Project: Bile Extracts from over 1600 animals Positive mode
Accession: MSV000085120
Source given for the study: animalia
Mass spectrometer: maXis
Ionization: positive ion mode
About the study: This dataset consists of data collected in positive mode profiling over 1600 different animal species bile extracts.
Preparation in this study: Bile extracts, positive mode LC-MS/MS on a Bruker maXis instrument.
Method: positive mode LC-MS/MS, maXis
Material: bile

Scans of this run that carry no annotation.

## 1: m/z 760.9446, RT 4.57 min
m/z (Th)	int
464.282	100.0
522.285	49.8
465.286	29.0
504.273	24.1
486.264	20.4
523.288	14.7
482.292	13.5
462.270	9.4
466.282	8.7
487.267	7.2
505.283	6.4
483.298	4.4

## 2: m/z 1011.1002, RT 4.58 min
m/z (Th)	int
464.282	100.0
522.284	70.3
516.297	47.6
482.292	41.5
462.266	31.8
465.285	30.2
523.290	18.7
500.301	17.4
498.287	15.4
483.296	12.8
480.276	10.4
517.297	9.2
466.279	8.9
999.605	7.8
504.275	6.9
1000.604	6.5
463.270	5.7
524.287	5.1
501.309	4.9
1001.607	4.2

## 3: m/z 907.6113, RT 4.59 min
m/z (Th)	int
354.278	100.0
408.309	35.3
372.287	28.0
355.280	26.2
337.251	21.9
409.313	10.6
100.077	7.5
464.282	7.5
373.290	6.7
338.254	6.2
356.281	4.4

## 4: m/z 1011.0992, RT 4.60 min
m/z (Th)	int
464.281	100.0
522.285	70.8
516.296	54.2
482.291	44.7
462.266	29.3
465.283	27.2
523.291	23.7
498.288	18.3
500.304	14.8
517.305	12.4
483.297	11.9
466.286	9.9
480.278	9.3
524.288	8.8
999.604	8.1
504.278	7.6
1000.610	7.4
463.271	5.5
501.306	4.4
484.291	4.3

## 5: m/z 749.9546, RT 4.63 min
m/z (Th)	int
464.281	100.0
465.284	30.5
482.292	10.0
466.282	9.4

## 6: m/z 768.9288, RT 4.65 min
m/z (Th)	int
464.282	100.0
522.283	28.9
465.288	28.6
482.292	11.4
466.282	8.2
504.272	8.0
462.264	7.5
486.263	7.2
523.289	6.9
538.281	4.1

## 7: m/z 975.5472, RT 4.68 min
m/z (Th)	int
476.245	100.0
351.232	70.0
464.281	39.6
477.252	26.2
465.287	14.0
352.233	12.2
478.248	11.6
333.220	11.5
208.062	6.7
126.022	5.8
482.290	4.6
334.224	4.2

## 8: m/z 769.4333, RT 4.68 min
m/z (Th)	int
464.281	100.0
522.286	35.7
465.282	34.8
504.271	13.7
482.290	11.9
462.269	11.9
466.284	10.7
486.263	9.9
523.294	9.4
208.063	8.1
339.267	5.0
463.270	4.5
500.302	4.3
487.267	4.1

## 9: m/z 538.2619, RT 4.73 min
m/z (Th)	int
148.004	100.0
413.268	60.8
520.244	47.7
484.248	45.3
502.235	35.2
502.262	33.4
431.274	26.2
230.044	19.7
485.255	19.4
253.191	17.7
250.111	17.1
377.261	16.2
457.330	16.0
381.315	15.4
399.327	14.7
414.272	14.0
126.023	12.5
213.161	12.5
432.283	12.3
521.247	12.2
133.098	12.0
456.343	11.9
255.211	11.4
459.300	11.2
199.149	10.6
503.258	10.3
359.246	10.1
486.277	10.1

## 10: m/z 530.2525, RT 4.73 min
m/z (Th)	int
145.060	100.0
222.184	99.6
308.167	87.6
280.173	66.2
399.323	61.6
381.316	51.2
208.064	50.7
263.145	45.1
253.195	45.0
337.256	44.8
211.072	33.1
240.195	30.0
239.149	27.9
281.160	25.1
139.021	24.7
298.186	24.2
213.163	22.7
309.174	22.5
462.271	21.6
379.296	19.1
223.176	18.2
264.154	18.1
199.070	17.9
361.288	17.8
255.209	17.6
455.217	16.8
397.306	15.9
401.193	15.2

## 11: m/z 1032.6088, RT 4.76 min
m/z (Th)	int
464.281	100.0
465.283	27.5
482.294	18.8
462.265	18.7
500.301	18.6
466.282	9.2
208.061	8.0
516.297	7.3
501.305	6.5
399.324	5.7
417.332	5.6
483.295	5.4
463.266	4.9
538.283	4.3

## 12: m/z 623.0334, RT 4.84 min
m/z (Th)	int
623.032	100.0
540.005	97.1
477.989	44.1
558.018	36.1
475.990	22.1
393.972	18.9
413.976	16.5
455.987	16.5
415.973	16.3
541.012	13.1
331.954	11.3
351.959	6.7
289.943	6.2
287.949	5.9
478.982	5.8
457.980	5.6
269.936	5.3
373.963	5.2
290.929	4.4

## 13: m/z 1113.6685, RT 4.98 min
m/z (Th)	int
522.322	100.0
504.310	50.6
540.336	36.0
523.322	30.0
520.313	22.9
580.325	19.3
505.318	18.6
502.298	13.7
541.333	12.7
578.308	12.6
558.336	12.2
560.276	12.0
538.301	11.3
562.327	11.3
581.315	8.5
581.338	8.4
521.299	8.2
524.324	7.4
602.314	7.2
506.311	6.2
559.342	6.0
464.275	5.9
503.295	5.7
539.283	5.6
558.286	5.6
582.338	5.1
379.300	5.1
560.216	5.0

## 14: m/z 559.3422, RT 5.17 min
m/z (Th)	int
142.938	100.0
504.311	55.2
184.072	43.3
255.211	38.1
213.164	37.8
145.100	37.2
379.305	36.8
253.194	32.9
439.319	31.3
503.286	29.7
321.256	28.7
380.305	28.7
149.134	26.2
159.118	26.2
201.163	24.1
173.122	23.1
126.024	22.0
505.306	21.9
254.205	21.6
148.000	21.5
337.230	20.8
215.182	20.6
211.152	19.7
185.126	18.7
264.272	18.3
175.148	17.9
297.217	16.9
504.243	16.1

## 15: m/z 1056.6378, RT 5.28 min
m/z (Th)	int
506.328	100.0
441.332	86.4
459.344	62.8
539.300	39.7
507.331	29.1
442.335	28.8
504.312	25.5
460.347	18.4
383.330	16.1
540.302	12.8
481.297	11.6
524.337	11.5
505.319	9.7
436.378	9.5
463.283	9.5
384.331	9.2
365.318	8.9
401.341	7.9
508.328	6.6
439.318	6.5
482.301	6.3
522.319	5.7
437.378	5.6
366.323	4.9
443.338	4.7
534.345	4.7
564.327	4.3
402.346	4.2

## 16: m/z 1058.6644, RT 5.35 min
m/z (Th)	int
506.329	100.0
507.332	34.3
441.332	17.3
524.340	10.8
459.343	10.0
508.331	9.4
539.303	6.8
504.311	5.7
442.338	5.5

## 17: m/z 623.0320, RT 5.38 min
m/z (Th)	int
540.006	100.0
623.034	98.4
477.988	36.4
558.020	33.8
475.993	20.3
455.986	20.2
393.969	20.0
541.010	15.7
413.975	15.5
415.973	14.1
331.954	11.9
351.957	9.9
457.989	8.2
289.944	7.9
353.958	7.7
478.986	5.7
373.964	5.5
290.931	5.1
287.952	4.9
395.962	4.6
333.948	4.1
559.023	4.1

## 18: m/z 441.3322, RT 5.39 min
m/z (Th)	int
441.334	100.0
105.075	7.8
161.125	5.1
366.316	5.1
438.184	5.1
119.082	4.7
275.032	4.5
264.231	4.3
216.024	4.3
163.162	4.1
174.073	4.0
114.083	3.9
128.071	3.9
439.306	3.9

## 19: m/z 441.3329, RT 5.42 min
m/z (Th)	int
441.329	100.0
439.315	11.2
110.073	8.8
199.153	7.1
245.077	7.1
211.132	6.5
195.010	6.1
133.096	6.0
130.040	6.0
131.087	5.8
173.126	5.3
181.169	5.3
175.115	5.2

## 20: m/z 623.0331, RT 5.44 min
m/z (Th)	int
540.007	100.0
623.030	84.0
477.988	44.0
558.012	27.0
455.981	19.6
393.968	19.1
475.993	17.6
413.974	13.4
415.973	11.3
541.006	11.2
331.950	11.1
351.959	9.2
289.944	8.4
457.984	7.0
353.956	6.3
287.948	5.6
329.953	5.0
269.935	4.7
478.986	4.6
373.966	4.4
559.010	4.2
292.925	4.1

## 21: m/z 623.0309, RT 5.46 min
m/z (Th)	int
540.006	100.0
623.031	90.9
477.984	39.6
558.017	32.9
475.993	21.4
455.988	21.4
393.970	19.9
541.014	15.9
415.971	14.3
413.979	14.0
351.961	10.7
331.953	10.2
289.944	7.4
457.985	6.5
353.948	5.9
291.941	5.4
269.934	5.3
373.964	5.2
125.990	5.0
292.922	4.8
354.944	4.7
329.957	4.7
395.970	4.6
290.930	4.4
478.990	4.1

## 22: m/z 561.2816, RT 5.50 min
m/z (Th)	int
142.940	100.0
148.004	48.9
528.315	44.9
561.284	36.5
506.328	26.8
441.338	18.2
526.296	14.6
201.163	11.4
140.067	10.6
459.354	9.3
381.311	8.5
227.178	8.3
160.949	7.2
507.322	7.0
126.020	6.7
250.112	6.4
147.119	6.1
382.321	6.0
215.167	5.8
546.318	5.4
147.979	5.3
149.133	5.3
442.341	5.3
143.937	5.0
248.092	4.9
527.304	4.8
161.120	4.8
217.196	4.8

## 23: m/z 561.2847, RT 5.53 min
m/z (Th)	int
142.938	100.0
561.282	45.9
148.003	28.8
528.316	26.9
506.324	24.0
140.069	8.9
189.165	8.9
507.352	8.5
441.333	8.4
381.319	7.8
505.238	7.3
442.329	7.2
508.325	6.1
201.150	5.8
203.178	5.8
504.320	5.7
215.171	5.5
147.116	5.4
381.277	5.3
216.184	5.2
190.169	5.2
354.178	5.2
424.244	5.0
126.017	4.9
149.134	4.9
526.279	4.9
109.099	4.8
104.107	4.7

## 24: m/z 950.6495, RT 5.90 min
m/z (Th)	int
518.319	100.0
459.248	38.7
519.327	25.4
104.107	17.9
460.248	7.9
520.327	6.2
496.339	4.5

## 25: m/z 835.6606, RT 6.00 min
m/z (Th)	int
509.084	100.0
509.585	61.8
518.093	50.3
364.058	40.6
518.599	28.6
373.067	27.4
510.083	26.3
346.050	21.6
519.094	21.4
529.598	13.5
327.068	13.5
530.093	10.9
373.272	10.0
355.060	9.6
184.072	9.2
513.272	9.2
509.301	9.0
518.035	8.1
329.076	7.7
482.366	7.5
510.593	7.2
512.595	7.1
429.337	6.9
355.036	6.6
520.107	6.2
400.339	5.8
509.209	5.8
509.714	5.8

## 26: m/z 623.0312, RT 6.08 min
m/z (Th)	int
540.006	100.0
623.029	88.1
477.986	38.3
558.016	29.7
393.970	20.5
413.978	19.5
455.986	19.4
475.992	16.2
541.003	15.6
415.967	14.9
331.950	10.1
299.127	9.8
351.957	8.1
478.990	8.0
449.300	6.7
291.932	6.7
289.941	6.4
327.078	6.3
352.943	5.9
311.941	5.6
457.990	5.1
395.962	5.0
333.947	5.0
391.972	4.8
125.994	4.6
353.951	4.4
290.927	4.4
349.058	4.1

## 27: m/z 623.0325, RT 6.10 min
m/z (Th)	int
540.005	100.0
623.030	92.3
477.988	34.4
299.126	31.3
558.017	27.3
475.992	24.9
455.988	20.5
393.969	19.6
413.974	13.7
415.971	13.1
541.009	12.2
327.072	10.8
331.953	9.5
351.955	8.0
353.956	6.7
289.940	6.5
349.060	5.8
539.912	5.4
559.024	5.0
457.994	5.0
557.939	4.8
558.991	4.8
333.952	4.5
299.083	4.2

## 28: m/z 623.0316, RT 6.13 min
m/z (Th)	int
623.033	100.0
540.005	99.0
558.018	36.9
477.988	36.3
299.122	30.0
475.997	23.3
455.989	19.2
415.972	16.6
393.968	16.3
541.007	16.1
327.074	14.4
331.957	13.3
413.964	9.9
245.080	8.0
351.959	7.8
349.058	7.6
289.942	7.4
478.996	6.8
204.972	6.2
291.938	6.0
352.943	5.5
287.942	5.4
391.970	5.1
478.968	5.1
333.942	4.9
328.080	4.7
274.937	4.5
371.967	4.3

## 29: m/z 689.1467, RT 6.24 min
m/z (Th)	int
363.071	100.0
365.134	74.6
349.056	43.8
350.066	14.7
364.073	14.7
366.146	13.9
365.072	7.8
349.236	6.7
351.212	5.8
366.114	5.4
363.218	5.2
351.185	5.0
404.115	4.7
184.072	4.2

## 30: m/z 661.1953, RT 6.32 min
m/z (Th)	int
335.124	100.0
336.126	23.1
301.140	21.0
485.352	18.8
385.168	10.3
526.311	9.7
184.073	9.0
465.222	8.2
409.199	8.0
105.077	6.2
267.964	6.2
200.143	6.1
212.192	6.1
297.070	5.7
641.480	5.7
486.346	5.7
382.338	5.5
119.072	5.4
212.033	5.4
373.080	5.4
461.267	5.4
228.757	5.4
135.006	5.3
183.112	5.3
323.157	5.3
337.127	5.3
149.027	5.2
436.254	5.2

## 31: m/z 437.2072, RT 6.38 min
m/z (Th)	int
297.063	100.0
353.127	42.1
315.071	35.3
409.189	33.2
241.001	32.2
271.084	25.7
371.005	18.5
283.083	18.4
427.062	16.9
279.058	15.9
298.064	14.8
259.007	13.5
371.132	11.3
149.024	10.7
195.012	9.4
389.013	9.3
410.192	8.2
204.020	7.8
427.193	7.3
299.057	7.2
316.083	7.0
301.143	6.9
315.011	6.0
427.009	5.8
357.094	5.5
261.049	5.2
253.065	5.0
372.019	5.0

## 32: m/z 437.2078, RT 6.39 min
m/z (Th)	int
297.063	100.0
353.122	33.4
409.185	31.4
315.072	31.2
271.085	22.7
427.064	20.6
241.002	19.5
195.009	17.1
259.019	15.2
283.093	13.7
149.025	12.8
428.073	12.5
370.999	11.9
389.014	11.4
298.060	11.3
320.083	11.0
279.056	10.4
301.133	10.1
410.186	9.8
251.073	8.0
372.018	7.9
335.110	7.5
401.080	7.0
316.073	6.9
353.061	6.8
427.207	6.7
215.022	6.6
271.040	6.5

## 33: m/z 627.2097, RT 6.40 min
m/z (Th)	int
301.141	100.0
302.142	14.3
349.054	10.1

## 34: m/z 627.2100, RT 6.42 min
m/z (Th)	int
301.139	100.0
349.059	15.8
302.144	13.7

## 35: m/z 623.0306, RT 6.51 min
m/z (Th)	int
623.029	100.0
540.008	96.2
327.077	61.9
301.139	42.0
477.987	39.4
558.019	34.1
393.969	27.6
475.997	21.5
455.986	20.3
328.079	15.7
415.968	12.2
413.981	11.0
351.957	10.8
331.953	10.6
541.014	9.9
149.028	7.9
204.971	6.8
478.997	6.5
291.939	6.3
457.988	5.4
287.951	5.2
346.272	4.9
349.061	4.8
414.960	4.6
373.965	4.6
274.928	4.5
353.956	4.4
269.933	4.2

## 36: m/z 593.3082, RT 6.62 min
m/z (Th)	int
315.155	100.0
301.139	48.4
316.158	16.5
245.077	6.7
302.141	6.3
523.250	4.7

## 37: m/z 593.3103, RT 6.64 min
m/z (Th)	int
315.155	100.0
301.141	60.3
316.159	18.3
302.143	6.0
367.328	5.3
523.245	5.3
142.940	4.6
317.157	4.1
523.187	4.1

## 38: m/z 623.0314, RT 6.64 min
m/z (Th)	int
623.035	100.0
540.006	99.4
477.986	37.2
558.018	32.9
301.141	30.2
327.078	22.3
475.997	22.0
393.967	19.9
455.989	19.6
415.972	17.3
413.976	15.6
331.953	14.4
540.998	12.4
478.984	8.4
351.959	7.5
457.986	7.2
352.939	7.0
333.956	6.6
297.239	6.6
184.075	5.5
239.015	5.5
416.950	5.3
371.962	4.9
353.950	4.9
290.930	4.8
165.093	4.7
328.081	4.6
291.940	4.5

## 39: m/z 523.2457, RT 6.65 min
m/z (Th)	int
184.073	100.0
142.938	40.6
523.241	15.7
104.101	9.9
301.125	6.7
341.309	4.7
147.999	4.5
144.933	4.2

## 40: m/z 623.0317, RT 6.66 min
m/z (Th)	int
623.032	100.0
540.005	92.4
477.991	41.1
393.968	26.5
475.999	23.5
558.015	23.2
455.990	21.8
301.137	20.1
327.077	18.5
413.978	16.8
415.967	15.9
351.959	13.7
541.012	11.0
289.944	9.9
331.956	8.3
297.235	7.8
373.961	6.1
204.976	5.9
287.943	5.9
391.973	5.7
353.959	5.4
328.084	5.3
478.988	5.3
352.944	5.3
291.946	5.1
349.956	5.0
395.972	4.9
520.001	4.8

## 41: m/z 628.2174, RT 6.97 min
m/z (Th)	int
301.140	100.0
349.056	17.0
302.144	15.1
303.149	5.3

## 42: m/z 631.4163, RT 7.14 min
m/z (Th)	int
301.139	100.0
302.142	18.1
353.254	6.3

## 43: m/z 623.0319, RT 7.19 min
m/z (Th)	int
623.029	100.0
540.005	99.6
477.987	48.7
558.020	33.9
393.969	29.3
475.993	29.1
455.986	25.4
415.968	15.3
413.978	14.8
331.953	13.6
289.944	12.0
541.004	10.1
301.139	9.6
457.985	8.1
559.024	7.1
353.957	6.7
416.952	6.5
557.946	6.5
351.960	5.9
395.969	5.5
349.212	5.4
292.924	5.3
329.959	5.3
247.941	5.2
291.928	5.2
274.933	5.1
290.920	5.0
478.970	5.0

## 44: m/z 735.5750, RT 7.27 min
m/z (Th)	int
379.279	100.0
184.073	30.2
380.282	21.1
464.283	5.8

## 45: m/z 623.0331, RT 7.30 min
m/z (Th)	int
623.033	100.0
540.001	93.3
477.985	42.0
558.024	30.7
393.966	29.6
475.993	22.8
331.957	20.1
455.986	19.6
413.975	17.5
541.011	15.2
539.939	13.8
301.136	12.6
415.971	12.0
289.939	10.9
477.932	10.1
414.963	9.2
353.956	8.0
373.962	8.0
291.936	7.6
457.966	7.4
351.962	6.4
395.970	6.2
476.991	6.1
371.966	6.0
621.394	5.9
245.937	5.8
343.192	5.7
204.977	5.5

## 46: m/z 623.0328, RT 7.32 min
m/z (Th)	int
623.030	100.0
540.003	81.2
558.016	35.3
477.990	30.0
393.973	21.4
475.996	19.4
455.992	19.3
331.955	18.6
415.975	15.9
351.953	12.0
413.973	10.9
541.013	9.3
289.945	7.5
184.074	6.9
301.139	6.4
125.993	6.2
352.958	5.9
353.962	5.9
559.025	5.5
290.929	5.5
327.050	5.5
395.959	5.5
478.980	5.5
269.939	5.3
204.975	5.0
333.956	4.5
373.967	4.3
457.975	4.3

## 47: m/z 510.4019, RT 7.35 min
m/z (Th)	int
478.377	100.0
510.403	52.9
147.080	52.7
479.369	24.8
378.347	24.1
117.066	13.6
256.266	13.1
376.326	12.6
292.294	9.5
336.305	7.9
283.252	6.7
450.358	6.7
480.379	6.1
191.120	5.8
148.085	5.6
448.250	5.0
119.084	4.8
480.333	4.2
240.106	4.1
149.081	4.1
379.346	4.0

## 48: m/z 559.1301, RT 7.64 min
m/z (Th)	int
559.130	100.0
225.047	4.8
223.064	4.1
227.034	3.0
287.008	2.9
226.048	2.8
301.060	2.7
358.065	2.5
357.062	2.4
224.057	2.1
299.059	1.7
356.066	1.7
355.059	1.5
302.052	1.3
300.062	1.3
374.101	1.0
303.009	1.0
373.090	1.0
286.011	0.9
305.024	0.9
304.021	0.9
303.043	0.8
229.039	0.8
228.038	0.8
229.023	0.8
285.020	0.7
375.087	0.7
306.009	0.7

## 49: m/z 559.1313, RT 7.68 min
m/z (Th)	int
559.132	100.0
227.038	5.0
226.043	4.8
300.065	4.4
301.053	4.4
305.021	3.5
302.045	3.3
223.049	3.0
415.275	3.0
375.062	2.8
557.377	2.7
341.237	2.6
223.073	2.5
293.129	2.3
224.052	2.3
489.213	2.3
404.274	2.1
198.121	2.1
241.196	2.1
134.013	2.1
167.021	2.0
299.081	2.0
355.053	2.0
135.002	2.0
137.135	2.0
204.063	1.9
207.119	1.9
357.070	1.9

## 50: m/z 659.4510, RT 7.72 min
m/z (Th)	int
301.137	100.0
302.143	19.8
381.292	11.8

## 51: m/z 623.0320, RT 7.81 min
m/z (Th)	int
540.002	100.0
623.027	79.8
393.968	32.3
477.990	29.5
558.015	25.7
415.971	19.3
475.998	19.3
413.979	18.7
455.979	17.7
289.943	16.8
351.960	11.5
269.939	9.8
331.960	9.7
541.028	9.3
540.997	8.5
301.138	8.2
353.961	7.6
290.916	7.4
291.941	7.0
245.939	6.0
267.941	5.6
373.978	5.6
557.921	5.5
478.997	5.2
519.995	4.9
395.965	4.8
476.992	4.7
457.966	4.6
